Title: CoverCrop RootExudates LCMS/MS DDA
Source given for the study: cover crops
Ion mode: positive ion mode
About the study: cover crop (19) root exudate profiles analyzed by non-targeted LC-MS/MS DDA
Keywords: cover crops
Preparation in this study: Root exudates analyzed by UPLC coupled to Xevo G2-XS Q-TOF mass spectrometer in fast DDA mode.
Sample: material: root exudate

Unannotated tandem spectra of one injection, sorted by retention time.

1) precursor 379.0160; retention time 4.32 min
97.1043 ... 21, 113.0308 ... 14, 136.0812 ... 10, 138.1006 ... 10, 152.0287 ... 11, 163.0956 ... 11, 169.0407 ... 14, 171.1282 ... 19, 183.0876 ... 24, 190.1219 ... 17, 193.0364 ... 13, 200.9653 ... 12, 205.0889 ... 12, 205.1254 ... 13, 205.1332 ... 22, 205.1453 ... 13, 208.1496 ... 22, 211.0734 ... 49, 211.0830 ... 30, 227.0652 ... 11, 228.1037 ... 11, 229.0889 ... 100, 230.1311 ... 10, 249.1147 ... 15, 262.1618 ... 10, 263.1556 ... 12, 267.1212 ... 67, 267.1447 ... 14, 274.0893 ... 14, 279.0414 ... 11, 293.0741 ... 16, 304.1570 ... 10, 318.1776 ... 10, 321.0954 ... 18, 332.1095 ... 11, 362.2797 ... 13

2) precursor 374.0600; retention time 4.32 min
149.0232 ... 15, 149.0315 ... 8, 167.0344 ... 7, 192.1517 ... 5, 209.0511 ... 6, 219.0101 ... 5, 227.0601 ... 18, 234.0395 ... 100, 234.0539 ... 13, 235.0451 ... 8, 261.1331 ... 32, 284.0628 ... 6, 285.0787 ... 6, 299.0448 ... 4, 301.0992 ... 9, 327.0427 ... 5, 328.0482 ... 11, 328.1029 ... 5, 342.0606 ... 17, 343.0661 ... 12, 346.1002 ... 5

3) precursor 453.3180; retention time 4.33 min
100.1128 ... 9, 182.1549 ... 6, 209.1642 ... 48, 210.1502 ... 50, 226.1932 ... 21, 228.1616 ... 6, 309.2640 ... 4, 326.2805 ... 16, 336.2312 ... 31, 337.2344 ... 5, 417.3228 ... 8, 435.3330 ... 100, 436.3221 ... 6, 436.3372 ... 12, 436.3539 ... 7

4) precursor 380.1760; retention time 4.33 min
97.0364 ... 16, 102.0587 ... 10, 132.0954 ... 13, 166.1262 ... 10, 167.0355 ... 10, 169.0581 ... 9, 177.1001 ... 11, 183.0832 ... 10, 196.1367 ... 13, 210.0914 ... 14, 211.0695 ... 23, 211.0812 ... 48, 222.9614 ... 10, 229.0823 ... 100, 229.0938 ... 99, 230.0881 ... 21, 232.1019 ... 15, 245.1228 ... 13, 246.1147 ... 10, 247.0979 ... 16, 249.1046 ... 12, 249.1228 ... 17, 266.1387 ... 11, 267.1122 ... 18, 267.1223 ... 50, 268.1244 ... 10, 269.1250 ... 9, 287.1264 ... 18, 288.1323 ... 9, 288.1929 ... 17, 292.1126 ... 9, 319.1642 ... 11, 362.1942 ... 15, 362.2359 ... 15, 363.1808 ... 28, 380.1776 ... 25

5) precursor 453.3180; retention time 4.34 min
100.1119 ... 16, 182.1537 ... 5, 204.9844 ... 7, 209.1649 ... 48, 210.1508 ... 54, 210.1712 ... 5, 226.1894 ... 16, 226.2006 ... 10, 227.1944 ... 6, 228.1579 ... 6, 326.2885 ... 9, 336.2320 ... 48, 337.0174 ... 12, 337.2350 ... 10, 417.3173 ... 5, 417.3359 ... 4, 435.3355 ... 100, 436.3378 ... 27

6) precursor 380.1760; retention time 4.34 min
154.0857 ... 5, 159.1189 ... 6, 161.0966 ... 9, 163.1204 ... 8, 164.0356 ... 5, 167.0870 ... 17, 178.0653 ... 5, 178.1172 ... 7, 193.0630 ... 5, 211.0774 ... 31, 221.0660 ... 4, 229.0866 ... 100, 230.0885 ... 8, 230.1014 ... 6, 231.1039 ... 5, 234.0910 ... 5, 236.9878 ... 4, 237.1166 ... 4, 247.0999 ... 5, 249.1093 ... 6, 250.0541 ... 12, 252.0974 ... 5, 267.1131 ... 10, 267.1257 ... 46, 268.1291 ... 11, 280.9676 ... 4, 287.1328 ... 14, 288.1950 ... 5, 305.1241 ... 5, 309.1002 ... 8, 317.0938 ... 11, 334.2111 ... 6, 344.1880 ... 5, 345.2592 ... 4, 363.1747 ... 7, 363.1912 ... 6

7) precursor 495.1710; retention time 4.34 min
112.0812 ... 13, 120.0867 ... 17, 141.1006 ... 11, 149.0232 ... 27, 167.0397 ... 27, 167.0704 ... 11, 168.1031 ... 14, 174.1472 ... 18, 186.1494 ... 11, 202.0634 ... 12, 204.1133 ... 11, 207.0646 ... 51, 207.0762 ... 21, 207.0846 ... 19, 211.0808 ... 21, 242.1291 ... 17, 258.1099 ... 11, 265.1113 ... 100, 266.1196 ... 17, 271.0647 ... 13, 271.0844 ... 15, 286.1369 ... 13, 298.0932 ... 20, 300.2108 ... 12, 304.1770 ... 19, 326.2173 ... 12, 331.1979 ... 24, 359.0794 ... 25, 359.0935 ... 27, 360.0840 ... 20, 412.9771 ... 34, 421.1782 ... 13, 434.1285 ... 15, 451.1839 ... 14, 454.2928 ... 13, 478.1967 ... 24

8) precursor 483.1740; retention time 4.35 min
149.0236 ... 19, 156.0664 ... 5, 207.0684 ... 20, 264.2334 ... 15, 265.1090 ... 100, 266.1158 ... 14, 282.2461 ... 12, 282.2590 ... 4, 318.0982 ... 7, 361.0154 ... 5, 385.9724 ... 4, 447.2997 ... 7

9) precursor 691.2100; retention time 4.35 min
86.0987 ... 26, 145.0636 ... 35, 203.1077 ... 32, 217.1178 ... 45, 217.1240 ... 100, 249.7328 ... 27, 285.1271 ... 48, 301.1215 ... 28, 303.0977 ... 31, 338.0772 ... 30, 342.1957 ... 74, 349.1156 ... 55, 372.1589 ... 53, 373.0963 ... 44, 373.1656 ... 31, 377.1884 ... 82, 402.3179 ... 27, 404.1409 ... 44, 432.1532 ... 59, 443.0912 ... 54, 447.2888 ... 30, 475.2726 ... 43, 485.2846 ... 53, 498.3421 ... 85, 520.3134 ... 27, 531.1100 ... 26, 557.6125 ... 77, 569.3737 ... 31, 572.2016 ... 33, 577.2491 ... 29, 608.3364 ... 33, 623.2662 ... 28, 665.6669 ... 27, 669.3076 ... 39, 669.7635 ... 26, 674.1544 ... 36

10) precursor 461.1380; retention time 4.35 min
107.0894 ... 12, 117.0766 ... 20, 127.0465 ... 14, 145.0566 ... 14, 155.0731 ... 16, 171.0654 ... 47, 179.0331 ... 51, 191.0502 ... 14, 192.1597 ... 22, 209.0846 ... 12, 215.0636 ... 11, 229.0692 ... 91, 230.0758 ... 11, 233.9551 ... 12, 247.1282 ... 13, 260.0933 ... 19, 269.1023 ... 100, 287.1127 ... 33, 302.1175 ... 12, 310.1670 ... 12, 313.0368 ... 12, 314.1983 ... 14, 330.1604 ... 14, 338.0262 ... 13, 339.0254 ... 21, 347.1787 ... 23, 357.0194 ... 59, 357.1160 ... 46, 385.1264 ... 13, 390.1222 ... 12, 403.1231 ... 51, 418.1909 ... 17, 426.2984 ... 13, 430.1826 ... 13, 444.2210 ... 21, 444.2997 ... 26

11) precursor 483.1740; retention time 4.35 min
114.0882 ... 4, 149.0314 ... 7, 189.0559 ... 7, 207.0646 ... 19, 264.2350 ... 22, 265.1079 ... 100, 266.1068 ... 8, 266.1200 ... 9, 282.2471 ... 22, 300.2563 ... 10, 300.2644 ... 5, 318.0970 ... 8, 342.2999 ... 4, 353.1651 ... 5, 376.1465 ... 5, 447.2849 ... 6

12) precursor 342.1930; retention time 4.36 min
99.0849 ... 11, 105.0735 ... 11, 114.0898 ... 8, 114.0991 ... 11, 121.1060 ... 25, 122.1053 ... 8, 126.0974 ... 9, 150.0287 ... 15, 152.0770 ... 8, 160.0735 ... 9, 167.0609 ... 17, 173.0984 ... 8, 176.9585 ... 14, 176.9703 ... 28, 182.1240 ... 9, 195.0613 ... 8, 196.0631 ... 11, 203.1071 ... 8, 208.0731 ... 10, 217.9682 ... 18, 218.9594 ... 11, 220.9549 ... 100, 226.0221 ... 8, 229.0424 ... 9, 250.1301 ... 13, 256.0681 ... 9, 260.1305 ... 11, 296.0661 ... 13, 296.1911 ... 12, 297.1925 ... 9, 299.0479 ... 20, 324.1466 ... 8, 325.1361 ... 8, 325.1673 ... 9, 327.0476 ... 12, 328.0436 ... 13

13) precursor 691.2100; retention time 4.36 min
127.0434 ... 5, 128.0837 ... 6, 130.0701 ... 4, 199.1063 ... 4, 217.1196 ... 8, 284.0647 ... 4, 313.2761 ... 4, 347.0839 ... 4, 353.0590 ... 4, 358.1418 ... 5, 363.2387 ... 4, 376.1906 ... 16, 393.6776 ... 7, 395.1134 ... 14, 410.0398 ... 5, 416.0729 ... 5, 447.2675 ... 4, 447.2806 ... 5, 467.1002 ... 4, 468.9816 ... 5, 498.1216 ... 5, 548.2716 ... 5, 571.2477 ... 6, 576.1512 ... 7, 590.9282 ... 4, 602.2329 ... 4, 632.1735 ... 7, 637.3011 ... 6, 647.2328 ... 6, 673.3028 ... 6, 674.2193 ... 4, 674.2427 ... 5, 674.4102 ... 5, 685.3219 ... 6, 691.2169 ... 100

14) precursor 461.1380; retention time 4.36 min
70.0648 ... 7, 135.0824 ... 9, 149.1054 ... 11, 151.0448 ... 11, 153.1151 ... 11, 154.0579 ... 8, 167.0338 ... 8, 171.0628 ... 11, 179.0352 ... 30, 192.1601 ... 33, 196.0575 ... 7, 207.1605 ... 8, 219.0051 ... 8, 219.0965 ... 8, 227.1051 ... 8, 229.0708 ... 100, 269.0938 ... 21, 269.1035 ... 12, 287.1097 ... 31, 298.0942 ... 10, 299.1277 ... 7, 343.0697 ... 8, 347.1488 ... 9, 357.0187 ... 53, 357.1232 ... 16, 357.1386 ... 10, 358.0153 ... 13, 358.1200 ... 9, 364.2334 ... 16, 376.2178 ... 12, 390.2417 ... 12, 403.1269 ... 13, 426.2967 ... 8, 443.1750 ... 15, 444.2964 ... 7, 461.1403 ... 19

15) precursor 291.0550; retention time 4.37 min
91.0540 ... 8, 102.9954 ... 8, 107.0488 ... 8, 115.0562 ... 10, 132.9938 ... 9, 134.0335 ... 8, 150.0237 ... 19, 153.0629 ... 23, 162.0779 ... 9, 163.0844 ... 14, 169.0603 ... 13, 174.0175 ... 9, 175.0700 ... 15, 175.0784 ... 11, 177.0534 ... 10, 184.0563 ... 14, 187.0748 ... 8, 191.1158 ... 8, 192.1126 ... 12, 193.1328 ... 10, 199.0818 ... 8, 203.0714 ... 30, 203.1108 ... 12, 204.0757 ... 13, 210.1142 ... 8, 210.9979 ... 8, 214.1193 ... 9, 215.0289 ... 100, 216.0388 ... 21, 217.0864 ... 13, 218.1590 ... 11, 223.0403 ... 9, 227.0709 ... 24, 231.0624 ... 19, 245.0833 ... 13, 247.1544 ... 11

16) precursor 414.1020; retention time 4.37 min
96.0827 ... 16, 100.1116 ... 59, 100.1165 ... 24, 117.1441 ... 20, 149.0242 ... 100, 154.9669 ... 38, 167.0336 ... 33, 204.0319 ... 15, 204.9795 ... 72, 206.0558 ... 13, 207.0644 ... 26, 214.9957 ... 13, 222.0373 ... 16, 222.1501 ... 20, 250.0355 ... 54, 250.0453 ... 25, 251.0417 ... 16, 261.1493 ... 18, 263.0170 ... 27, 263.0257 ... 29, 265.2279 ... 59, 266.2291 ... 16, 278.0307 ... 37, 282.2576 ... 19, 285.0758 ... 14, 296.0452 ... 40, 357.0291 ... 38, 361.0285 ... 27, 378.2956 ... 14, 378.3185 ... 14, 379.0294 ... 21, 396.2085 ... 14, 396.3201 ... 36, 396.3297 ... 15, 397.1974 ... 14, 397.3416 ... 14

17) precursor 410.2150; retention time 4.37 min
95.0566 ... 18, 107.0931 ... 20, 112.1187 ... 15, 114.0662 ... 18, 117.0563 ... 15, 149.0314 ... 22, 161.0599 ... 24, 169.1390 ... 15, 181.0694 ... 17, 201.0350 ... 19, 207.0686 ... 20, 207.0772 ... 27, 226.0641 ... 17, 235.0760 ... 15, 278.0925 ... 19, 282.9874 ... 19, 285.1439 ... 15, 293.1854 ... 24, 304.1520 ... 20, 305.1500 ... 19, 308.1068 ... 17, 313.1567 ... 19, 328.1306 ... 17, 328.1595 ... 17, 335.7440 ... 35, 350.1683 ... 28, 350.9295 ... 15, 352.0698 ... 22, 353.1752 ... 24, 364.1813 ... 21, 367.2139 ... 16, 388.6970 ... 17, 389.6948 ... 22, 392.1643 ... 17, 392.2092 ... 17, 410.2163 ... 100

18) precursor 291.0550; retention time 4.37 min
83.0478 ... 13, 91.0538 ... 17, 110.0401 ... 11, 121.1067 ... 17, 123.0872 ... 14, 125.0576 ... 12, 138.0959 ... 12, 139.0411 ... 26, 143.0861 ... 21, 143.0959 ... 16, 153.0565 ... 14, 160.0516 ... 11, 161.0637 ... 27, 172.0532 ... 13, 175.0590 ... 10, 175.0740 ... 10, 175.1236 ... 15, 176.1144 ... 22, 187.0808 ... 13, 191.0865 ... 16, 191.1195 ... 12, 199.0695 ... 12, 199.1856 ... 15, 203.0376 ... 10, 203.0647 ... 20, 203.0774 ... 38, 204.1518 ... 14, 210.1134 ... 16, 210.1507 ... 19, 215.0262 ... 100, 216.0192 ... 12, 217.0876 ... 16, 227.0687 ... 39, 231.0887 ... 22, 245.1172 ... 22, 287.0554 ... 14

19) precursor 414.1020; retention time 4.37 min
100.1058 ... 15, 100.1114 ... 13, 100.1181 ... 17, 112.1187 ... 16, 114.0957 ... 13, 117.1396 ... 13, 134.1198 ... 13, 149.0237 ... 71, 150.0705 ... 14, 151.0461 ... 13, 154.9648 ... 41, 167.0387 ... 19, 181.0171 ... 15, 204.9842 ... 50, 213.1927 ... 17, 222.0412 ... 13, 250.0386 ... 100, 265.2259 ... 25, 265.2449 ... 13, 275.0883 ... 14, 278.0321 ... 29, 278.1799 ... 19, 279.2228 ... 17, 283.1404 ... 18, 283.2538 ... 18, 296.0415 ... 46, 335.0571 ... 18, 336.1605 ... 14, 361.0372 ... 13, 378.3068 ... 40, 378.3255 ... 15, 379.0326 ... 14, 396.2833 ... 16, 396.3203 ... 23, 396.3363 ... 41, 397.1404 ... 13

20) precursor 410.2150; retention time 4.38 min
79.0567 ... 19, 95.0907 ... 73, 117.0720 ... 19, 128.0423 ... 19, 130.0487 ... 26, 135.0806 ... 22, 139.0501 ... 27, 156.1512 ... 21, 165.0951 ... 22, 196.0890 ... 19, 204.9842 ... 21, 207.0373 ... 18, 222.0910 ... 25, 224.9375 ... 21, 227.1626 ... 24, 241.0733 ... 40, 244.0292 ... 18, 254.1224 ... 18, 259.0874 ... 33, 278.1593 ... 37, 279.0532 ... 24, 281.9981 ... 21, 297.0766 ... 31, 304.2256 ... 27, 309.1444 ... 30, 313.1099 ... 19, 313.1237 ... 21, 323.1751 ... 22, 328.1111 ... 19, 332.2039 ... 41, 350.0799 ... 19, 351.1436 ... 19, 369.0913 ... 23, 388.1781 ... 43, 392.2186 ... 32, 410.2203 ... 100

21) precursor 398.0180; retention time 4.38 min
107.0846 ... 6, 112.1136 ... 9, 116.1059 ... 5, 119.0854 ... 8, 120.0829 ... 4, 125.1050 ... 7, 145.0996 ... 5, 155.1158 ... 4, 167.0336 ... 5, 167.0496 ... 9, 178.1223 ... 5, 178.1341 ... 6, 182.0496 ... 11, 183.0335 ... 5, 210.0899 ... 6, 215.0601 ... 4, 221.0832 ... 6, 232.0674 ... 5, 232.9981 ... 5, 257.1192 ... 6, 265.0768 ... 6, 266.1013 ... 10, 266.1143 ... 17, 267.1122 ... 18, 306.1770 ... 5, 311.0050 ... 10, 311.0161 ... 7, 312.0115 ... 7, 314.0349 ... 13, 339.0811 ... 7, 357.0206 ... 100, 358.0224 ... 5, 358.0361 ... 7, 367.0586 ... 9, 381.1921 ... 6, 381.2460 ... 5

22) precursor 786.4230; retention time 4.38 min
86.1036 ... 16, 113.0655 ... 15, 185.1212 ... 22, 185.1333 ... 55, 185.1437 ... 19, 226.1489 ... 21, 239.1751 ... 18, 247.1312 ... 45, 305.0594 ... 14, 325.2152 ... 22, 385.2439 ... 45, 472.2455 ... 15, 540.2389 ... 13, 543.3216 ... 14, 571.3314 ... 53, 571.3536 ... 100, 572.3203 ... 25, 572.3536 ... 20, 614.8416 ... 17, 628.8618 ... 15, 641.8746 ... 23, 653.4575 ... 16, 663.8752 ... 14, 664.3727 ... 19, 672.3864 ... 40, 685.3812 ... 42, 685.8759 ... 23, 694.3562 ... 28, 694.8565 ... 21, 697.4174 ... 18, 706.9097 ... 19, 710.9148 ... 26, 719.9152 ... 14, 721.4231 ... 23, 769.3721 ... 32, 777.9371 ... 19

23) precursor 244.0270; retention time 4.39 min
78.0361 ... 6, 86.0650 ... 11, 99.0359 ... 6, 127.0585 ... 19, 128.0617 ... 7, 129.0511 ... 6, 130.0363 ... 15, 131.0769 ... 15, 137.0330 ... 6, 154.0650 ... 61, 154.0753 ... 9, 155.0753 ... 36, 156.0588 ... 6, 156.0803 ... 40, 157.0825 ... 7, 157.0922 ... 9, 160.0767 ... 6, 160.9867 ... 7, 165.0240 ... 6, 170.0604 ... 8, 170.1039 ... 12, 171.0877 ... 14, 172.0728 ... 17, 172.0907 ... 9, 172.1102 ... 9, 174.1309 ... 14, 185.1353 ... 6, 189.0592 ... 7, 198.0661 ... 9, 200.0700 ... 100, 200.0830 ... 21, 202.0228 ... 7, 202.0914 ... 11, 228.1066 ... 12, 228.1197 ... 6, 229.0511 ... 15

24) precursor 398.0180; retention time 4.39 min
105.0394 ... 17, 112.0840 ... 20, 116.1022 ... 10, 137.0947 ... 12, 147.0426 ... 12, 149.0233 ... 17, 154.1503 ... 10, 182.0495 ... 24, 204.0993 ... 10, 208.0742 ... 19, 210.1164 ... 14, 213.0619 ... 10, 215.0606 ... 24, 247.1048 ... 10, 248.0932 ... 12, 251.1645 ... 11, 265.0830 ... 21, 266.1073 ... 30, 269.1552 ... 10, 307.1266 ... 14, 311.0124 ... 20, 315.0305 ... 12, 316.1155 ... 12, 338.0771 ... 10, 338.2418 ... 12, 339.1357 ... 16, 340.1911 ... 11, 357.0069 ... 37, 357.0264 ... 100, 380.1758 ... 10, 380.2063 ... 16, 380.2428 ... 11, 380.2645 ... 19, 381.1877 ... 12, 381.2204 ... 11, 381.2508 ... 12

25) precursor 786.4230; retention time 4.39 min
86.1001 ... 15, 173.1000 ... 11, 185.1254 ... 21, 185.1328 ... 12, 226.1544 ... 23, 266.2097 ... 10, 284.2008 ... 28, 415.1804 ... 13, 427.2237 ... 12, 438.3029 ... 17, 463.0228 ... 12, 472.2321 ... 13, 571.3035 ... 10, 571.3438 ... 63, 571.3621 ... 32, 572.3517 ... 18, 613.8349 ... 19, 614.3473 ... 16, 644.8265 ... 14, 649.8831 ... 13, 663.3680 ... 78, 663.8773 ... 24, 672.3935 ... 59, 683.7011 ... 11, 686.3555 ... 13, 710.9069 ... 10, 711.8981 ... 10, 719.9192 ... 10, 720.4089 ... 21, 725.3669 ... 10, 768.4646 ... 12, 770.3558 ... 12, 777.4418 ... 17, 777.9271 ... 25, 778.3867 ... 11, 786.4287 ... 100

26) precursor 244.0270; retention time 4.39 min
55.0224 ... 6, 78.0339 ... 14, 79.0536 ... 6, 104.0561 ... 10, 105.0671 ... 6, 105.0743 ... 8, 119.0866 ... 8, 126.0542 ... 8, 127.0443 ... 10, 145.1033 ... 8, 154.0666 ... 65, 155.0720 ... 12, 156.0768 ... 19, 156.0878 ... 12, 157.0845 ... 6, 160.0798 ... 13, 163.0993 ... 11, 171.0434 ... 8, 172.0836 ... 52, 172.1085 ... 9, 173.0627 ... 7, 175.0750 ... 7, 176.1132 ... 8, 180.0524 ... 6, 182.1593 ... 8, 184.0654 ... 7, 186.0767 ... 16, 187.0783 ... 6, 199.1213 ... 7, 200.0701 ... 100, 201.0759 ... 9, 201.0943 ... 14, 201.1419 ... 11, 218.0972 ... 7, 225.1701 ... 9, 226.0444 ... 6

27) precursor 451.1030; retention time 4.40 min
127.0408 ... 29, 135.0838 ... 14, 153.0964 ... 16, 164.9944 ... 25, 168.0681 ... 13, 205.0573 ... 21, 207.0658 ... 24, 209.0515 ... 28, 210.1495 ... 31, 211.1575 ... 22, 226.9951 ... 14, 227.0607 ... 100, 230.0703 ... 14, 237.0739 ... 17, 254.1343 ... 15, 265.1201 ... 19, 271.0583 ... 16, 271.1748 ... 14, 279.0770 ... 13, 279.1749 ... 26, 289.1536 ... 21, 305.1689 ... 18, 321.1658 ... 21, 322.9936 ... 15, 324.9978 ... 17, 340.1132 ... 14, 347.0916 ... 19, 348.0868 ... 16, 353.1259 ... 15, 368.1466 ... 14, 387.1710 ... 19, 388.1926 ... 14, 389.1057 ... 27, 393.1175 ... 23, 433.1045 ... 24, 433.2243 ... 15

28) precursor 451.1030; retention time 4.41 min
100.0888 ... 36, 114.1083 ... 36, 149.0201 ... 30, 150.0960 ... 48, 156.1039 ... 44, 193.0548 ... 96, 197.0845 ... 37, 207.0739 ... 35, 208.1052 ... 35, 209.0485 ... 48, 215.0480 ... 64, 215.0643 ... 33, 222.1351 ... 36, 227.0558 ... 98, 235.1353 ... 37, 240.1044 ... 59, 247.0387 ... 65, 247.0971 ... 42, 250.1845 ... 36, 255.1755 ... 49, 271.0802 ... 36, 295.0529 ... 40, 325.2332 ... 31, 335.1179 ... 44, 347.0790 ... 36, 353.1191 ... 36, 358.1225 ... 36, 375.0844 ... 60, 379.1531 ... 34, 389.2752 ... 31, 393.0793 ... 100, 395.1569 ... 43, 433.1116 ... 42, 433.1887 ... 31, 436.1476 ... 32, 451.1057 ... 71

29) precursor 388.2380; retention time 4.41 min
97.0699 ... 45, 100.1190 ... 51, 112.1066 ... 56, 112.1148 ... 62, 153.9847 ... 45, 154.1267 ... 85, 157.0487 ... 81, 190.1247 ... 45, 191.0721 ... 78, 195.0364 ... 70, 196.1441 ... 49, 201.0237 ... 64, 215.1223 ... 52, 225.0821 ... 45, 225.1193 ... 47, 228.1512 ... 52, 229.0863 ... 45, 229.1413 ... 77, 233.1581 ... 51, 237.0915 ... 47, 241.1819 ... 45, 246.1713 ... 59, 251.0806 ... 79, 255.1149 ... 48, 256.0879 ... 63, 283.1009 ... 58, 285.1419 ... 100, 300.2064 ... 52, 306.1842 ... 48, 311.0999 ... 68, 325.1289 ... 51, 328.0089 ... 49, 328.2632 ... 48, 329.1153 ... 66, 357.1035 ... 67, 371.1793 ... 48

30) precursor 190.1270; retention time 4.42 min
77.0379 ... 4, 79.0555 ... 7, 81.0699 ... 5, 91.0537 ... 24, 93.0748 ... 9, 94.0610 ... 4, 103.0559 ... 6, 105.0699 ... 7, 106.0615 ... 9, 107.0904 ... 4, 115.0054 ... 16, 115.0552 ... 56, 117.0706 ... 43, 119.0863 ... 4, 126.0525 ... 4, 127.0614 ... 17, 128.0533 ... 5, 128.0611 ... 10, 129.0692 ... 7, 130.0618 ... 7, 131.0861 ... 18, 132.0797 ... 9, 132.0888 ... 6, 133.0148 ... 100, 133.0913 ... 5, 133.1003 ... 5, 133.1082 ... 10, 134.0841 ... 5, 134.1024 ... 5, 143.0831 ... 6, 145.0654 ... 9, 145.1024 ... 5, 146.1039 ... 7, 160.1114 ... 23, 174.1313 ... 4, 175.1350 ... 6

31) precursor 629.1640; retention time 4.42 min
69.0348 ... 49, 70.0680 ... 33, 116.0751 ... 81, 171.0630 ... 40, 174.1466 ... 38, 233.0330 ... 60, 267.1366 ... 50, 277.1150 ... 42, 278.1165 ... 46, 280.1565 ... 54, 281.7944 ... 34, 296.1677 ... 44, 297.1618 ... 33, 301.1157 ... 100, 301.1338 ... 36, 326.1237 ... 36, 336.1642 ... 66, 342.2162 ... 80, 348.0918 ... 38, 361.1359 ... 41, 364.2104 ... 38, 404.2245 ... 41, 419.1444 ... 34, 444.1799 ... 95, 450.2399 ... 51, 455.1068 ... 61, 472.2259 ... 34, 506.1570 ... 51, 524.3082 ... 33, 531.0883 ... 44, 542.7937 ... 47, 575.7029 ... 41, 585.4424 ... 34, 586.3137 ... 44, 611.1750 ... 34, 612.1943 ... 38

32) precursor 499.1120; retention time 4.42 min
128.1150 ... 6, 156.0654 ... 55, 156.0743 ... 14, 157.0700 ... 5, 186.1516 ... 5, 202.0701 ... 100, 202.0848 ... 14, 203.0722 ... 7, 212.1214 ... 5, 236.0581 ... 5, 248.1820 ... 6, 252.0698 ... 11, 268.1180 ... 11, 280.0604 ... 30, 280.0733 ... 17, 289.1514 ... 6, 312.1105 ... 15, 337.2096 ... 7, 415.2012 ... 9, 482.2443 ... 8

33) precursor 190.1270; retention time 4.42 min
72.0886 ... 13, 81.0678 ... 6, 91.0521 ... 28, 94.0713 ... 10, 105.0688 ... 8, 105.0778 ... 13, 106.0740 ... 6, 109.0688 ... 8, 115.0553 ... 47, 117.0702 ... 100, 119.0864 ... 10, 120.0819 ... 7, 127.0570 ... 14, 128.0622 ... 5, 129.0709 ... 14, 131.0871 ... 14, 132.0836 ... 20, 132.0976 ... 6, 133.0126 ... 42, 133.0221 ... 20, 133.1003 ... 26, 133.1115 ... 8, 143.0853 ... 10, 143.0923 ... 19, 144.0073 ... 7, 145.0639 ... 11, 145.1028 ... 13, 146.0916 ... 7, 146.0992 ... 15, 148.1094 ... 7, 148.1159 ... 11, 158.1139 ... 15, 160.1098 ... 12, 161.0411 ... 6, 175.1299 ... 8, 176.1389 ... 7

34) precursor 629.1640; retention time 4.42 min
93.0738 ... 39, 116.0704 ... 48, 187.0849 ... 84, 207.0731 ... 48, 237.1768 ... 95, 240.1131 ... 34, 247.1489 ... 89, 252.0897 ... 47, 257.1324 ... 34, 268.1802 ... 48, 271.1367 ... 34, 297.0918 ... 35, 327.2066 ... 35, 337.4170 ... 46, 338.0338 ... 39, 341.1554 ... 47, 343.1131 ... 71, 345.1303 ... 34, 375.1208 ... 42, 385.0663 ... 37, 410.1032 ... 52, 429.2308 ... 52, 439.6678 ... 46, 450.0812 ... 43, 494.9514 ... 42, 495.1467 ... 42, 504.3161 ... 42, 509.1061 ... 38, 543.7852 ... 85, 548.1713 ... 49, 550.3110 ... 51, 552.1888 ... 34, 570.2847 ... 37, 598.2180 ... 100, 606.3419 ... 43, 611.1978 ... 46

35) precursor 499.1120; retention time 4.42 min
131.0651 ... 14, 144.1056 ... 11, 147.1244 ... 11, 156.0625 ... 20, 156.0699 ... 75, 157.0536 ... 10, 173.0828 ... 10, 192.0711 ... 14, 202.0722 ... 100, 203.0711 ... 12, 203.0853 ... 17, 203.1441 ... 12, 240.1665 ... 11, 268.1194 ... 28, 268.1329 ... 24, 280.0569 ... 8, 280.0728 ... 10, 287.0581 ... 10, 288.1448 ... 8, 298.0787 ... 9, 299.1788 ... 16, 311.1569 ... 9, 312.1154 ... 57, 321.1144 ... 10, 336.1060 ... 8, 336.1761 ... 12, 343.0847 ... 9, 383.1902 ... 9, 411.1912 ... 11, 423.2301 ... 9, 435.2102 ... 11, 481.2151 ... 11, 481.2646 ... 8, 481.3047 ... 9, 482.2884 ... 14, 499.1081 ... 11

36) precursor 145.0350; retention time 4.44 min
65.0408 ... 5, 89.0416 ... 7, 91.0478 ... 7, 91.0513 ... 18, 91.0578 ... 47, 92.0612 ... 4, 105.0702 ... 6, 115.0524 ... 83, 115.0593 ... 100, 116.0615 ... 19, 117.0622 ... 9, 117.0708 ... 19, 126.0441 ... 7, 127.0545 ... 34, 127.0632 ... 14, 128.0563 ... 10, 128.0623 ... 21, 129.0708 ... 15, 130.0716 ... 10

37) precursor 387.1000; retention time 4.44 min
93.0789 ... 7, 98.0998 ... 4, 101.0258 ... 4, 117.0750 ... 5, 120.0601 ... 9, 127.0834 ... 6, 132.0462 ... 4, 166.0788 ... 10, 174.1595 ... 4, 196.1261 ... 5, 203.0824 ... 4, 217.1087 ... 21, 229.0693 ... 100, 230.0714 ... 4, 230.0799 ... 6, 283.0911 ... 7, 287.1250 ... 4, 288.0909 ... 6, 299.1677 ... 4, 329.1571 ... 12, 332.1794 ... 5, 347.1587 ... 9, 370.2535 ... 4, 378.1312 ... 5

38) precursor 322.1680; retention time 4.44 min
97.1114 ... 18, 98.0645 ... 10, 105.0736 ... 15, 107.0848 ... 13, 109.0723 ... 11, 109.0842 ... 12, 119.0872 ... 12, 121.1008 ... 11, 134.0927 ... 10, 136.0746 ... 23, 136.0819 ... 13, 137.0836 ... 16, 147.1184 ... 22, 147.1248 ... 26, 149.0241 ... 9, 150.0968 ... 10, 159.0123 ... 17, 159.0194 ... 12, 159.1189 ... 19, 176.1056 ... 10, 178.0836 ... 28, 181.1049 ... 15, 182.1185 ... 14, 187.1099 ... 10, 190.1269 ... 12, 197.0653 ... 9, 215.0917 ... 8, 222.9737 ... 9, 223.0252 ... 12, 223.0890 ... 9, 240.1017 ... 10, 259.0654 ... 13, 264.1979 ... 16, 281.1412 ... 25, 304.1906 ... 100, 305.1928 ... 21

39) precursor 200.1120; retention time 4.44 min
170.1025 ... 9, 185.1199 ... 100, 186.1244 ... 12

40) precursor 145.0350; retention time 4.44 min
73.0080 ... 5, 77.0378 ... 11, 91.0551 ... 33, 91.0601 ... 19, 101.0424 ... 6, 101.0521 ... 9, 103.0562 ... 5, 104.0107 ... 6, 115.0533 ... 100, 116.0598 ... 13, 117.0642 ... 5, 117.0678 ... 11, 126.0458 ... 7, 127.0561 ... 35, 128.0518 ... 19, 128.0638 ... 8, 128.0700 ... 5, 129.0668 ... 11, 130.0747 ... 21, 130.0824 ... 4, 131.0523 ... 5, 131.0698 ... 7
